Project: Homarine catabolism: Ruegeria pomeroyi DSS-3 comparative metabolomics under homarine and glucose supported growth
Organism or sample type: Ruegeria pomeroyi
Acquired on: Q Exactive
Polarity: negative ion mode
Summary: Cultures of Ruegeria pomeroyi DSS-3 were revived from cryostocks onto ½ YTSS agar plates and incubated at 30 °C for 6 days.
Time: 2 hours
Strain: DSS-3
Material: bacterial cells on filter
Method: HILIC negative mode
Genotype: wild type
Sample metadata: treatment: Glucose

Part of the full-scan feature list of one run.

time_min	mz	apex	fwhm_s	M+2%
11.83	343.9949	5.6e5	11	-
11.86	353.1493	3.3e6	13	-
11.86	80.9639	6.8e5	104	-
11.86	352.1459	4.4e5	13	-
11.89	115.0389	2.5e6	11	-
11.91	81.0446	6.7e5	16	-
11.94	132.0292	2.0e6	16	-
11.96	61.9871	1.7e6	37	-
12.02	147.0289	4.2e5	30	-
12.04	310.9021	7.8e5	33	-
12.04	292.8916	4.7e5	34	-
12.06	172.9571	8.8e6	62	-
12.06	154.9464	2.9e6	62	-
12.06	232.9244	1.4e6	35	-
12.07	61.9871	1.6e6	28	-
12.07	173.9567	9.3e5	57	-
12.11	96.9762	1.0e6	53	-
12.12	274.1046	4.8e5	11	-
12.14	174.9540	6.3e5	39	-
12.19	73.0282	5.4e5	7	-
12.21	121.0433	6.0e6	10	1
12.22	117.0181	4.2e6	10	-
12.24	81.0446	5.8e5	38	-
12.25	73.0282	6.7e5	8	-
12.29	106.0398	2.5e6	11	-
12.29	136.9904	1.5e6	10	-
12.29	107.0351	8.3e5	5	-
12.29	132.0556	5.6e5	5	-
12.32	171.0152	6.8e5	11	-
12.36	145.0132	9.0e6	10	1
12.36	101.0232	2.6e6	11	-
12.36	95.9789	1.0e6	27	-
12.46	275.1250	6.7e5	10	-
12.63	61.9871	1.4e6	20	-
12.68	116.9274	4.8e5	7	-
12.71	353.1493	2.7e6	13	-
12.74	165.0185	6.6e5	11	-
12.78	95.9789	7.9e5	17	-
12.86	133.0132	5.4e6	11	1
12.96	152.9854	9.8e5	10	5
13.00	74.9925	5.9e5	89	-
13.00	96.9762	4.8e5	6	-
13.09	109.0395	4.4e5	13	-
13.13	61.9870	1.2e6	8	-
13.13	96.9762	4.4e5	21	-
13.14	81.0445	5.8e5	10	-
13.23	83.0238	7.4e5	18	-
13.28	74.9925	5.7e5	14	-
13.30	61.9870	1.4e6	42	-
13.46	109.0395	7.0e5	29	-
13.46	81.0445	5.5e5	13	-
13.56	171.9905	6.2e5	9	-
13.56	81.0445	5.2e5	7	-
13.61	74.9925	6.5e5	42	-
13.78	106.0398	2.9e6	42	2
13.89	270.9253	6.5e5	7	-
13.89	252.9146	5.1e5	7	-
13.92	174.9366	1.9e6	11	-
13.99	140.9763	7.0e6	9	-
13.99	95.9829	3.9e6	8	-
13.99	611.1444	6.9e5	10	-
13.99	138.9696	5.4e5	9	-
14.02	61.0165	4.3e5	6	-
14.04	61.0006	5.4e5	27	-
14.05	62.9961	5.3e6	254	-
14.05	118.9409	1.0e6	20	-
14.05	136.9390	9.8e5	21	-
14.07	61.9952	8.1e6	33	-
14.07	81.0445	7.3e5	39	-
14.12	79.9560	2.3e6	10	-
14.12	195.9263	1.3e6	10	-
14.12	176.9161	9.9e5	9	-
14.12	75.0075	8.9e5	27	-
14.13	96.9588	5.3e8	11	5
14.13	194.9268	7.9e7	11	9
14.13	97.9582	4.2e6	11	-
14.13	314.8645	1.8e6	9	26
14.15	216.9089	1.9e6	12	-
14.15	88.9867	1.1e6	13	-
14.15	292.8950	7.6e5	9	-
14.15	80.9639	6.7e5	26	-
14.15	97.2057	5.6e5	7	-
14.15	96.7128	5.3e5	7	-
14.15	330.8419	5.0e5	10	-
14.15	314.8763	4.8e5	10	-
14.16	216.8964	6.5e5	14	-
14.16	96.9083	5.6e5	10	-
14.18	107.0350	1.5e6	7	-
14.18	128.0342	1.2e6	23	-
14.18	109.0395	1.0e6	9	-
14.18	83.0238	9.7e5	5	-
14.18	132.0556	9.3e5	7	-
14.18	96.9762	8.7e5	14	-
14.20	88.0027	4.4e5	22	-
14.20	117.0181	4.4e5	20	-
14.24	61.9871	1.4e6	36	-
14.36	191.0191	3.6e6	5	-
14.36	96.9684	4.3e5	124	-
14.44	80.9639	4.6e5	17	-
14.47	172.9571	1.7e6	158	-
14.47	154.9464	5.6e5	100	-
14.56	81.0445	5.1e5	13	-
14.64	81.0445	4.6e5	7	-
14.83	80.9639	5.5e5	18	-
15.02	90.9701	4.8e5	21	-
15.05	109.0395	7.9e5	41	-
15.08	74.9925	7.1e5	58	-
15.13	61.9870	1.1e6	26	-
15.16	90.9701	4.7e5	12	-
15.33	109.0395	7.5e5	12	-
15.35	107.0351	9.6e5	30	-
15.35	83.0238	8.1e5	9	-
15.35	132.0556	6.0e5	41	-
15.35	81.0445	5.4e5	48	-
15.35	91.0289	4.9e5	30	-
15.51	74.9925	7.1e5	33	-
15.52	81.0445	5.6e5	18	-
15.54	109.0395	7.2e5	19	-
15.54	132.0556	4.8e5	15	-
15.65	90.9701	5.2e5	27	-
15.70	61.9870	1.0e6	24	-
15.76	194.9052	4.6e5	88	-
15.81	81.0445	4.6e5	11	-
15.95	116.9273	9.4e5	124	-
15.98	61.9870	9.1e5	6	-
16.00	80.9639	4.3e5	15	-
16.05	96.9588	4.1e7	3	-
16.05	61.9870	4.1e6	4	-
16.05	98.9546	1.8e6	3	-
16.05	66.0085	9.6e5	4	-
16.05	74.9925	9.5e5	42	-
16.05	109.0395	8.2e5	28	-
16.05	118.9408	7.7e5	4	-
16.05	90.9701	6.9e5	24	-
16.05	136.9390	6.6e5	4	-
16.05	132.0556	6.0e5	26	-
16.13	81.0445	4.4e5	4	-
16.22	81.0445	4.2e5	6	-
16.30	90.9701	5.3e5	11	-
16.33	109.0395	4.5e5	4	-
16.41	90.9701	5.4e5	4	-
16.51	96.9588	5.0e5	16	-
16.57	109.0395	6.1e5	35	-
16.64	90.9701	5.5e5	21	-
16.67	107.0353	4.3e5	6	-
16.78	96.9588	4.5e5	11	-
16.91	90.9701	5.8e5	19	-
16.95	76.9687	4.9e5	65	-
16.95	81.0445	4.4e5	8	-
16.99	96.9588	4.5e5	7	-
17.03	109.0395	7.1e5	14	-
17.15	96.9588	4.5e5	10	-
17.18	81.0445	4.5e5	13	-
17.24	90.9701	5.5e5	9	-
17.29	90.9700	5.7e5	6	-
17.40	80.9639	4.4e5	9	-
17.42	81.0445	5.0e5	10	-
17.61	90.9701	6.4e5	56	-
17.69	109.0395	6.2e5	15	-
17.88	81.0445	4.5e5	4	-
17.91	107.0351	8.6e5	25	-
17.91	109.0395	7.3e5	21	-
18.13	80.9639	4.3e5	13	-
18.17	109.0395	9.3e5	11	-
18.17	132.0556	6.1e5	72	-
18.17	91.0289	4.6e5	46	-
18.45	109.0395	7.5e5	13	-
18.45	83.0238	7.5e5	10	-
18.60	107.0351	1.1e6	9	-
18.60	132.0556	6.4e5	33	-
18.60	91.0289	4.8e5	39	-
18.60	145.0509	4.3e5	5	-
18.61	81.0445	5.1e5	24	-
18.76	61.9870	6.5e5	25	-
19.01	81.0445	4.3e5	13	-
19.17	80.9639	4.8e5	14	-
19.27	80.9639	4.5e5	25	-
19.32	91.0289	4.4e5	25	-
19.33	109.0395	1.1e6	68	-
19.33	83.0238	1.0e6	52	-
19.33	81.0445	5.0e5	8	-
19.46	81.0445	4.2e5	6	-
19.54	61.9870	8.7e5	70	-
19.54	96.9588	8.3e5	4	-
19.75	109.0395	9.1e5	18	-
19.83	132.0556	6.1e5	19	-
19.83	91.0289	4.6e5	16	-
19.83	81.0445	4.3e5	20	-
20.00	81.0445	4.5e5	4	-
20.07	109.0395	1.1e6	13	-
20.07	91.0289	5.8e5	22	-
20.15	80.9639	4.7e5	6	-
20.23	90.9701	7.4e5	138	-
20.24	80.9639	5.0e5	28	-
20.26	132.0556	7.2e5	48	-
20.48	81.0445	4.8e5	16	-
20.61	61.9870	6.4e5	30	-
20.61	91.0289	5.8e5	49	-
20.70	61.9870	6.3e5	9	-
20.73	81.0445	4.2e5	5	-
